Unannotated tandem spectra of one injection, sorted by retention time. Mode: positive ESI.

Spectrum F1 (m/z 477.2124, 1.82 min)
s [50-100%]: 435.170 229.002 | m [10-50%]: 379.105 183.041 165.032 | w [0-10%]: 434.229 417.160 159.017 147.019 117.009

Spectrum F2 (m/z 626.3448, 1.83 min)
s [50-100%]: 626.336 544.337 | m [10-50%]: 566.321 485.263 463.216 | w [0-10%]: 568.335 104.107

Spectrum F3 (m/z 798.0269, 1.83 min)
s [50-100%]: 798.017 545.338 544.339 | m [10-50%]: 546.344 529.358 528.366 522.349 496.341 485.257 104.108

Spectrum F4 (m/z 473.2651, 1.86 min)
s [50-100%]: 473.263 | m [10-50%]: 59.063 | w [0-10%]: 456.331 456.233 327.300 301.133

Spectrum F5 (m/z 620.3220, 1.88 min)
s [50-100%]: 620.315 184.073 | m [10-50%]: 560.304 504.274 | w [0-10%]: 501.229 475.201 457.207 445.202 321.208 104.108

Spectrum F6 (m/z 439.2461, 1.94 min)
s [50-100%]: 439.246 | m [10-50%]: 379.214 319.194 | w [0-10%]: 422.354 305.178 263.129 207.099 161.131 135.079 133.065

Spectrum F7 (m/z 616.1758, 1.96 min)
s [50-100%]: 616.177 | m [10-50%]: 557.159 | w [0-10%]: 599.460 498.154 417.259 416.258 415.253 177.111 133.086 89.060

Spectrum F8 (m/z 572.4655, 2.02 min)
s [50-100%]: 572.464 | m [10-50%]: 373.234 372.232 | w [0-10%]: 555.436 531.162 513.282 371.226 177.111 133.086 89.061

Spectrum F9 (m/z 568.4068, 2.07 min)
s [50-100%]: 510.355 | m [10-50%]: 184.073 | w [0-10%]: 492.360 492.335 104.106

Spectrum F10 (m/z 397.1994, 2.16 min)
s [50-100%]: 397.201 119.085 | m [10-50%]: 263.129 | w [0-10%]: 380.331 296.199 231.079 207.100 173.097 135.080 133.066

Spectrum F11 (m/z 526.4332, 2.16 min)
s [50-100%]: 509.184 184.073 | m [10-50%]: 509.406 453.122 327.201 186.077 185.076 | w [0-10%]: 223.051 177.110 133.085

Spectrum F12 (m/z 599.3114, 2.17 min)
s [50-100%]: 599.305 531.270 | m [10-50%]: 119.086 | w [0-10%]: 411.175 397.199 263.132 219.174 133.065 111.092 69.046

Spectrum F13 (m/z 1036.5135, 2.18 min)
s [50-100%]: 531.274 | m [10-50%]: 1036.513 548.301 | w [0-10%]: 411.177 397.200 119.085

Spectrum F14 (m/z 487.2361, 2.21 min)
s [50-100%]: 487.237 | m [10-50%]: 281.070 235.109 217.099 | w [0-10%]: 431.170 427.218 341.308 197.008 151.051

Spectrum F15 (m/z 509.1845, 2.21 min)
s [50-100%]: 492.223 453.121 | m [10-50%]: 468.164 436.161 380.098 379.105 321.027 279.114 223.050 147.020

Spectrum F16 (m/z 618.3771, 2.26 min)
s [50-100%]: 618.379 | m [10-50%]: 88.113 | w [0-10%]: 616.417 577.390 559.168 558.449 547.351 531.272

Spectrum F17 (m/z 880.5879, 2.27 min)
s [50-100%]: 880.584 820.563 548.300 531.276 | m [10-50%]: 624.338 547.350 546.347 350.326 | w [0-10%]: 863.614 623.344

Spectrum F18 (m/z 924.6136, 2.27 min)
s [50-100%]: 546.356 394.352 | m [10-50%]: 924.609 570.230 487.286 377.324 195.123 | w [0-10%]: 893.525 864.631 547.349

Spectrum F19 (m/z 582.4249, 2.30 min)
s [50-100%]: 524.370 | m [10-50%]: 582.425 184.073 | w [0-10%]: 506.361

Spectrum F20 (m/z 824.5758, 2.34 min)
s [50-100%]: 824.577 546.354 | m [10-50%]: 487.281 465.235 | w [0-10%]: 568.335

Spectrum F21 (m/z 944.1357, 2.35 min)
s [50-100%]: 944.138 | m [10-50%]: 816.014 546.355 | w [0-10%]: 941.129 901.471 840.549 816.516 547.354 487.278 104.107

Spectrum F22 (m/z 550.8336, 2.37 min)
s [50-100%]: 550.830 184.072 | m [10-50%]: 521.278 506.361 | w [0-10%]: 534.295 533.298 532.382 507.370 185.073 104.107

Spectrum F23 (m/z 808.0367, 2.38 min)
s [50-100%]: 546.351 | m [10-50%]: 808.030 547.354 487.278

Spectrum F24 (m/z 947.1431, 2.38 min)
s [50-100%]: 947.137 546.352 | m [10-50%]: 927.230 | w [0-10%]: 926.926 824.595 568.338 547.366 547.328 487.277 465.240

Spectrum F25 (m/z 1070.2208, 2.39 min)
s [50-100%]: 1070.218 547.357 546.352 | m [10-50%]: 487.277 | w [0-10%]: 488.281

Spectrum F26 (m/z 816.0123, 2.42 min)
s [50-100%]: 816.022 562.326 | m [10-50%]: 546.354 503.252 487.279 | w [0-10%]: 563.333 547.352 524.369 104.106

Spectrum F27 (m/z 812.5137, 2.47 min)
s [50-100%]: 812.512 | m [10-50%]: 524.369 | w [0-10%]: 794.494 547.360 546.350 530.379 525.377 506.362 184.071 104.107

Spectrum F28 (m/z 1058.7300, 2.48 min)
s [50-100%]: 1058.720 1047.736 | m [10-50%]: 1048.739 546.353 524.369

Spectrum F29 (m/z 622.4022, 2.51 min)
s [50-100%]: 622.399 | m [10-50%]: 184.073 | w [0-10%]: 563.314 563.266 562.318 506.299 503.246 459.211 447.219 104.107

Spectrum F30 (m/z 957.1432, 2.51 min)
s [50-100%]: 617.180 616.176 | m [10-50%]: 957.148 675.236 674.235 546.353 | w [0-10%]: 899.447 815.994 547.353

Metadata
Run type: pooled QC
Title: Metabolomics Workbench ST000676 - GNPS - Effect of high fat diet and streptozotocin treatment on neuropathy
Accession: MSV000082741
